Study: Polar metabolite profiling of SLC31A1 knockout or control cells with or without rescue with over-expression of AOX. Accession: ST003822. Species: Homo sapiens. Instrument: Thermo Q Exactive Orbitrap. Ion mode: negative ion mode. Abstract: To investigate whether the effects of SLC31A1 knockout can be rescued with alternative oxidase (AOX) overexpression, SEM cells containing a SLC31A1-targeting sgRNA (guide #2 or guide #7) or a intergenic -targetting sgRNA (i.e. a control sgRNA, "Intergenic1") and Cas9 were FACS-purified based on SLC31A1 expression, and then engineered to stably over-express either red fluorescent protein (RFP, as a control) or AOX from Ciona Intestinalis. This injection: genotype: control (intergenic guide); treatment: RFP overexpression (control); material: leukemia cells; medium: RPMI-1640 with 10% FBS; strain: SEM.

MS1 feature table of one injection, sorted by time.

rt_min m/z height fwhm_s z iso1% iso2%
17.83 402.872 1.1e6 25 - - -
17.83 375.923 6.5e5 22 - - -
17.83 162.954 5.7e5 6 - - -
17.83 228.923 5.6e5 29 - - -
17.83 147.963 5.4e5 38 - - -
17.83 244.963 5.1e5 29 - - -
17.83 845.231 4.9e5 22 - - -
17.83 243.979 3.9e5 28 - - -
17.83 560.819 3.4e5 23 - - -
17.83 165.974 3.2e5 13 - - -
17.83 458.827 2.9e5 13 - - -
17.83 188.949 2.8e5 7 - - -
17.83 335.398 2.7e5 14 - - -
17.83 248.895 2.4e5 17 - - -
17.83 230.948 2.3e5 20 - - -
17.83 228.840 2.2e5 12 - - -
17.83 648.121 2.2e5 4 - - -
17.83 813.741 2.1e5 13 - - -
17.83 84.991 2.0e5 9 - - -
17.83 483.875 1.5e5 9 - - -
17.83 394.853 1.3e5 20 - - -
17.83 85.752 1.3e5 13 - - -
17.83 334.733 1.3e5 7 - - -
17.83 460.826 1.1e5 10 - - -
17.83 284.959 8.9e4 9 - - -
17.85 441.865 1.3e6 26 - - -
17.85 336.901 1.0e6 28 - - -
17.85 666.283 7.2e5 19 - - -
17.85 334.939 3.1e5 26 - - -
17.85 646.792 2.0e5 18 - - -
17.85 454.852 1.6e5 17 - - -
17.85 600.817 1.4e5 7 - - -
17.85 440.924 1.4e5 25 - - -
17.85 268.955 1.1e5 12 - - -
17.85 613.803 1.4e6 23 - - -
17.85 272.922 1.2e6 23 - - -
17.85 164.978 1.1e6 37 - - -
17.85 171.961 8.2e5 34 - - -
17.85 838.064 6.8e5 23 - - -
17.85 343.897 6.8e5 26 - - -
17.85 124.002 6.7e5 41 - - -
17.85 163.994 6.3e5 34 - - -
17.85 895.374 4.9e5 20 - - -
17.85 878.216 4.8e5 15 2 56 -
17.85 134.973 3.6e5 32 - - -
17.85 79.865 3.4e5 10 - - -
17.85 692.786 3.2e5 24 - - -
17.85 812.749 2.7e5 16 - - -
17.85 574.822 2.6e5 5 - - -
17.85 527.330 2.1e5 3 - - -
17.85 832.745 2.0e5 10 - - -
17.85 417.903 2.0e5 13 - - -
17.85 751.261 1.8e5 15 - - -
17.85 641.779 1.4e5 11 - - -
17.85 690.280 1.4e5 6 - - -
17.85 87.974 1.4e5 9 - - -
17.85 386.882 1.2e5 6 - - -
17.87 683.444 7.4e5 15 - - -
17.87 580.314 3.2e5 19 - - -
17.87 257.922 1.5e5 12 - - -
17.88 140.978 1.6e6 35 - - -
17.88 230.936 1.5e6 26 - - -
17.88 184.968 1.4e6 38 - - -
17.88 206.950 1.4e6 34 - - -
17.88 864.725 9.5e5 23 - - -
17.88 983.679 8.1e5 19 - - -
17.88 686.282 8.0e5 16 - - -
17.88 442.866 7.9e5 25 - - -
17.88 228.920 6.0e5 31 - - -
17.88 825.231 5.7e5 16 - - -
17.88 123.971 4.8e5 31 - - -
17.88 696.775 3.8e5 16 - - -
17.88 315.402 3.5e5 6 2 39 -
17.88 124.972 3.2e5 19 - - -
17.88 898.211 2.7e5 15 - - -
17.88 860.388 2.7e5 9 3 122 -
17.88 944.029 2.5e5 16 - - -
17.88 103.414 2.4e5 9 - - -
17.88 76.200 2.1e5 13 - - -
17.88 138.999 2.0e5 37 - - -
17.88 402.373 1.8e5 12 - - -
17.88 586.820 1.4e5 12 - - -
17.88 667.286 1.4e5 6 - - -
17.88 72.535 1.3e5 13 - - -
17.88 100.219 1.3e5 16 - - -
17.88 255.943 8.8e4 6 - - -
17.90 666.784 5.8e5 20 - - -
17.90 698.278 2.2e5 15 - - -
17.90 228.956 2.1e5 30 - - -
17.90 694.805 1.7e5 20 - - -
17.90 908.713 1.6e6 20 - - -
17.90 190.955 1.3e6 32 - - -
17.90 465.856 1.2e6 22 - - -
17.90 480.853 1.1e6 24 - - -
17.90 719.267 1.1e6 19 - - -
17.90 296.920 1.0e6 28 - - -
17.90 633.298 8.2e5 18 - - -
17.90 860.054 7.8e5 20 - - -
17.90 792.246 7.5e5 16 2 64 -
17.90 560.318 7.5e5 20 - - -
17.90 269.928 6.8e5 29 - - -
17.90 772.251 6.7e5 19 - - -
17.90 873.385 6.1e5 19 - - -
17.90 402.885 5.9e5 25 - - -
17.90 91.639 4.9e5 16 - - -
17.90 270.929 4.6e5 24 - - -
17.90 505.849 4.4e5 22 - - -
17.90 334.918 4.4e5 26 - - -
17.90 334.876 4.3e5 28 - - -
17.90 739.763 4.3e5 19 - - -
17.90 150.963 4.0e5 29 - - -
17.90 932.700 3.9e5 18 - - -
17.90 99.006 3.4e5 32 - - -
17.90 628.831 3.0e5 16 - - -
17.90 489.854 2.9e5 23 - - -
17.90 454.352 2.7e5 8 - - -
17.90 73.978 2.5e5 7 - - -
17.90 270.961 2.4e5 15 - - -
17.90 228.917 2.0e5 9 - - -
17.90 684.112 2.0e5 9 - - -
17.90 268.939 2.0e5 15 - - -
17.90 383.890 1.9e5 17 - - -
17.90 420.865 1.6e5 20 - - -
17.90 441.895 1.2e5 13 - - -
17.90 254.929 1.2e5 10 - - -
17.90 740.265 1.2e5 6 - - -
17.90 83.726 1.2e5 26 - - -
17.90 540.821 9.9e4 13 - - -
17.90 392.939 9.7e4 7 - - -
17.92 661.452 1.0e5 13 - - -
17.93 897.710 1.4e6 22 1 20 -
17.93 614.805 5.3e5 25 - - -
17.93 706.785 4.7e5 12 - - -
17.93 185.976 4.2e5 31 - - -
17.93 156.955 3.6e5 22 - - -
17.93 720.770 3.2e5 13 - - -
17.93 838.399 2.8e5 6 - - -
17.93 354.860 2.1e5 10 - - -
17.93 82.087 1.8e5 10 - - -
17.93 91.638 1.8e5 28 - - -
17.93 412.887 1.2e5 18 - - -
17.93 376.926 1.0e5 9 - - -
17.93 285.990 9.7e4 6 - - -
17.93 351.963 8.8e4 13 - - -
17.95 526.829 9.6e5 19 1 12 -
17.95 468.856 5.0e5 22 - - -
17.95 378.886 1.9e5 22 - - -
17.95 363.887 1.4e5 22 - - -
17.95 335.931 1.2e5 25 - - -
17.95 654.302 9.5e4 6 - - -
17.95 401.074 7.4e4 11 - - -
17.95 482.872 1.4e6 25 - - -
17.95 789.409 1.3e6 16 - - -
17.95 163.964 1.3e6 32 - - -
17.95 256.927 1.1e6 30 - - -
17.95 802.743 1.1e6 20 - - -
17.95 613.302 9.4e5 20 - - -
17.95 754.089 9.4e5 19 - - -
17.95 362.892 9.1e5 25 - - -
17.95 950.694 9.0e5 19 - - -
17.95 522.864 7.9e5 22 - - -
17.95 732.095 7.3e5 20 - - -
17.95 970.689 6.3e5 22 - - -
17.95 931.698 6.2e5 22 - - -
17.95 588.837 5.9e5 21 - - -
17.95 739.262 5.7e5 22 - - -
17.95 686.782 5.5e5 19 - - -
17.95 726.781 5.0e5 12 - - -
17.95 673.800 4.3e5 19 - - -
17.95 481.888 4.1e5 25 - - -
17.95 754.423 4.0e5 7 - - -
17.95 779.765 3.8e5 12 - - -
17.95 449.862 3.7e5 9 - - -
17.95 567.832 3.3e5 20 - - -
17.95 163.016 3.3e5 22 - - -
17.95 645.293 3.1e5 3 - - -
17.95 718.273 2.8e5 6 - - -
17.95 225.969 2.8e5 15 - - -
17.95 188.930 2.7e5 7 - - -
17.95 297.915 2.5e5 3 - - -
17.95 909.716 2.5e5 18 - - -
17.95 168.962 2.3e5 34 - - -
17.95 388.888 2.2e5 16 - - -
17.95 172.958 2.0e5 10 - - -
17.95 984.180 1.9e5 6 - - -
17.95 377.910 1.7e5 23 - - -
17.95 683.779 1.5e5 22 - - -
17.95 590.817 1.5e5 23 - - -
17.95 130.051 1.5e5 6 - - -
17.95 306.922 1.4e5 36 - - -
17.95 401.083 1.4e5 10 - - -
17.95 387.879 1.4e5 12 - - -
17.95 403.879 1.4e5 22 - - -
17.95 123.004 1.4e5 19 - - -
17.95 189.009 1.3e5 13 - - -
17.95 272.947 1.2e5 7 - - -
17.95 699.777 1.2e5 13 - - -
17.95 242.946 1.1e5 6 - - -
17.95 231.943 8.0e4 6 - - -
17.95 271.962 7.5e4 10 - - -
